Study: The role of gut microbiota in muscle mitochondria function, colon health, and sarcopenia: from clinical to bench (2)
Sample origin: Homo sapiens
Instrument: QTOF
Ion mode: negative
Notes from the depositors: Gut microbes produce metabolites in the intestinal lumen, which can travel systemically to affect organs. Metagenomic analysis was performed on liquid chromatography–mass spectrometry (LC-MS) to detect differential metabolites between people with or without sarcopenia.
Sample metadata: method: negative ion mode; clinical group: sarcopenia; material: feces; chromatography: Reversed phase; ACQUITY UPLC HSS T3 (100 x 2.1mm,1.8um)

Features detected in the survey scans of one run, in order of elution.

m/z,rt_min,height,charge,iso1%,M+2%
598.355,3.65,8.1e2,-,-,-
137.061,3.65,7.1e2,-,-,-
247.118,3.65,3.2e2,-,-,-
243.124,3.65,1.4e3,-,-,-
323.160,3.65,1.1e3,-,-,-
136.077,3.66,9.5e2,-,-,-
146.025,3.66,3.9e2,-,-,-
384.141,3.67,1.3e3,-,-,-
277.155,3.67,7.1e2,-,-,-
419.112,3.67,7.0e2,-,-,-
359.120,3.67,6.4e2,-,-,-
303.135,3.67,5.4e2,-,-,-
138.056,3.67,3.7e2,-,-,-
165.056,3.68,8.0e2,-,-,-
257.138,3.68,2.8e2,-,-,-
227.129,3.70,1.1e3,-,-,-
367.971,3.70,3.0e2,-,-,-
181.086,3.70,8.6e2,-,-,-
184.097,3.70,5.6e2,-,-,-
263.090,3.70,3.8e2,-,-,-
254.949,3.72,2.6e2,-,-,-
159.066,3.73,4.4e2,-,-,-
299.112,3.74,3.2e2,-,-,-
727.434,3.75,3.8e2,-,-,-
363.942,3.75,2.9e2,-,-,-
111.082,3.76,9.1e2,-,-,-
164.035,3.76,8.1e2,-,-,-
261.134,3.76,6.3e2,-,-,-
331.118,3.76,5.3e2,-,-,-
120.045,3.76,5.0e2,-,-,-
206.082,3.76,4.8e2,-,-,-
333.922,3.76,3.8e2,-,-,-
311.149,3.77,1.1e3,-,-,-
658.375,3.77,5.6e2,-,-,-
99.082,3.78,6.0e2,-,-,-
133.033,3.78,5.2e2,-,-,-
254.949,3.80,3.2e2,-,-,-
189.056,3.80,3.7e2,-,-,-
225.112,3.80,3.2e2,-,-,-
189.858,3.81,3.7e2,-,-,-
349.142,3.81,3.5e2,-,-,-
514.892,3.81,2.3e2,-,-,-
329.102,3.82,4.1e2,-,-,-
113.989,3.82,2.6e2,-,-,-
192.958,3.83,9.1e2,-,-,-
181.839,3.83,4.1e2,-,-,-
163.040,3.83,3.8e2,-,-,-
217.864,3.83,3.5e2,-,-,-
209.949,3.84,1.1e3,-,-,-
141.017,3.84,7.3e2,-,-,-
245.895,3.84,3.7e2,-,-,-
256.822,3.84,3.7e2,-,-,-
219.124,3.85,3.4e2,-,-,-
199.098,3.85,4.9e2,-,-,-
361.222,3.85,4.8e2,-,-,-
184.881,3.85,3.7e2,-,-,-
1036.992,3.85,2.7e2,-,-,-
301.165,3.86,1.2e3,-,-,-
195.067,3.86,8.5e2,-,-,-
283.155,3.86,5.7e2,-,-,-
231.123,3.86,3.2e2,-,-,-
237.114,3.87,6.6e2,-,-,-
209.082,3.87,5.6e2,-,-,-
393.892,3.87,3.6e2,-,-,-
273.134,3.87,3.0e2,-,-,-
166.866,3.88,5.0e2,-,-,-
253.827,3.88,3.3e2,-,-,-
514.892,3.88,3.1e2,-,-,-
279.233,3.89,2.5e2,-,-,-
233.093,3.90,1.0e3,-,-,-
194.956,3.90,3.6e2,-,-,-
184.883,3.90,3.3e2,-,-,-
983.990,3.90,3.2e2,-,-,-
305.151,3.90,8.3e2,-,-,-
331.137,3.90,5.2e2,-,-,-
345.060,3.90,4.3e2,-,-,-
185.082,3.92,6.3e2,-,-,-
215.129,3.92,5.3e2,-,-,-
201.025,3.92,3.2e2,-,-,-
197.903,3.93,5.5e2,-,-,-
121.067,3.94,6.0e2,-,-,-
193.816,3.94,4.9e2,-,-,-
325.897,3.94,4.4e2,-,-,-
281.248,3.94,3.9e2,-,-,-
225.928,3.95,9.8e2,-,-,-
309.134,3.95,8.3e2,-,-,-
107.051,3.95,4.7e2,-,-,-
227.129,3.95,4.2e2,-,-,-
157.087,3.95,9.8e2,-,-,-
241.118,3.95,6.1e2,-,-,-
119.947,3.95,4.4e2,-,-,-
97.960,3.95,2.8e2,-,-,-
259.118,3.96,4.4e2,-,-,-
209.082,3.97,8.8e2,-,-,-
217.851,3.97,4.4e2,-,-,-
209.046,3.97,3.8e2,-,-,-
145.861,3.97,3.7e2,-,-,-
585.316,3.98,1.0e3,-,-,-
213.113,3.98,5.0e2,-,-,-
268.953,3.98,2.8e2,-,-,-
273.124,3.99,6.8e2,-,-,-
238.074,4.00,8.1e2,-,-,-
314.060,4.00,6.5e2,-,-,-
298.946,4.00,6.5e2,-,-,-
320.906,4.00,5.7e2,-,-,-
276.020,4.00,4.6e2,-,-,-
376.924,4.00,4.2e2,-,-,-
111.076,4.00,3.7e2,-,-,-
136.077,4.00,1.0e3,-,-,-
241.049,4.00,7.2e2,-,-,-
359.137,4.00,5.5e2,-,-,-
214.030,4.00,5.2e2,-,-,-
148.077,4.00,4.1e2,-,-,-
300.944,4.00,3.9e2,-,-,-
335.130,4.00,3.9e2,-,-,-
241.108,4.00,3.5e2,-,-,-
343.123,4.00,3.4e2,-,-,-
374.087,4.02,8.3e2,-,-,-
237.077,4.02,7.0e2,-,-,-
546.186,4.02,6.6e2,-,-,-
341.126,4.02,4.5e2,-,-,-
453.967,4.03,9.7e2,-,-,-
489.943,4.03,8.0e2,-,-,-
427.069,4.03,6.6e2,-,-,-
491.940,4.03,6.5e2,-,-,-
238.035,4.03,5.5e2,-,-,-
455.963,4.03,5.4e2,-,-,-
731.396,4.03,4.5e2,-,-,-
133.030,4.03,4.3e2,-,-,-
245.094,4.03,3.5e2,-,-,-
225.077,4.04,4.5e2,-,-,-
256.822,4.04,3.1e2,-,-,-
380.903,4.05,4.1e2,-,-,-
234.041,4.06,7.3e2,-,-,-
421.103,4.07,1.4e3,1,27,-
265.046,4.07,1.3e3,-,-,-
190.051,4.07,1.2e3,-,-,-
437.098,4.07,1.0e3,-,-,-
328.042,4.07,8.9e2,-,-,-
186.056,4.07,8.3e2,-,-,-
407.124,4.07,7.8e2,-,-,-
439.113,4.07,6.9e2,-,-,-
172.041,4.07,6.5e2,-,-,-
382.899,4.07,5.5e2,-,-,-
160.040,4.07,5.5e2,-,-,-
375.098,4.07,4.9e2,-,-,-
203.046,4.07,4.9e2,-,-,-
365.113,4.07,4.7e2,-,-,-
256.037,4.07,4.5e2,-,-,-
377.113,4.07,4.4e2,-,-,-
131.038,4.07,4.4e2,-,-,-
324.015,4.07,4.1e2,-,-,-
568.173,4.07,3.8e2,-,-,-
435.083,4.07,3.6e2,-,-,-
335.105,4.07,3.3e2,-,-,-
349.118,4.08,1.4e3,1,33,-
236.056,4.08,1.2e3,-,-,-
116.051,4.08,1.1e3,-,-,-
218.045,4.08,9.8e2,-,-,-
363.098,4.08,9.5e2,-,-,-
132.046,4.08,8.7e2,-,-,-
405.108,4.08,8.7e2,-,-,-
191.046,4.08,8.6e2,-,-,-
289.044,4.08,6.9e2,-,-,-
347.103,4.08,6.5e2,-,-,-
142.066,4.08,6.0e2,-,-,-
409.139,4.08,5.4e2,-,-,-
186.113,4.08,5.3e2,-,-,-
361.082,4.08,5.0e2,-,-,-
468.103,4.09,4.2e2,-,-,-
466.089,4.09,3.7e2,-,-,-
215.033,4.09,3.7e2,-,-,-
453.093,4.09,3.3e2,-,-,-
353.892,4.09,5.1e2,-,-,-
262.025,4.09,5.0e2,-,-,-
453.152,4.09,3.9e2,-,-,-
87.010,4.09,2.4e2,-,-,-
567.312,4.10,7.4e2,-,-,-
355.888,4.10,5.4e2,-,-,-
259.049,4.12,6.8e2,-,-,-
183.064,4.12,6.2e2,-,-,-
382.124,4.12,5.1e2,-,-,-
275.140,4.13,9.4e2,-,-,-
187.098,4.13,4.3e2,-,-,-
124.077,4.13,3.9e2,-,-,-
165.912,4.13,3.3e2,-,-,-
271.154,4.13,3.2e2,-,-,-
138.056,4.13,3.1e2,-,-,-
371.137,4.14,9.1e2,-,-,-
398.156,4.14,5.2e2,-,-,-
373.136,4.14,3.4e2,-,-,-
199.098,4.14,2.9e2,-,-,-
268.953,4.14,2.8e2,-,-,-
229.108,4.14,5.2e2,-,-,-
981.016,4.14,3.2e2,-,-,-
446.191,4.14,3.1e2,-,-,-
222.830,4.15,7.0e2,-,-,-
145.862,4.15,3.5e2,-,-,-
289.165,4.16,1.1e3,-,-,-
253.827,4.16,2.5e2,-,-,-
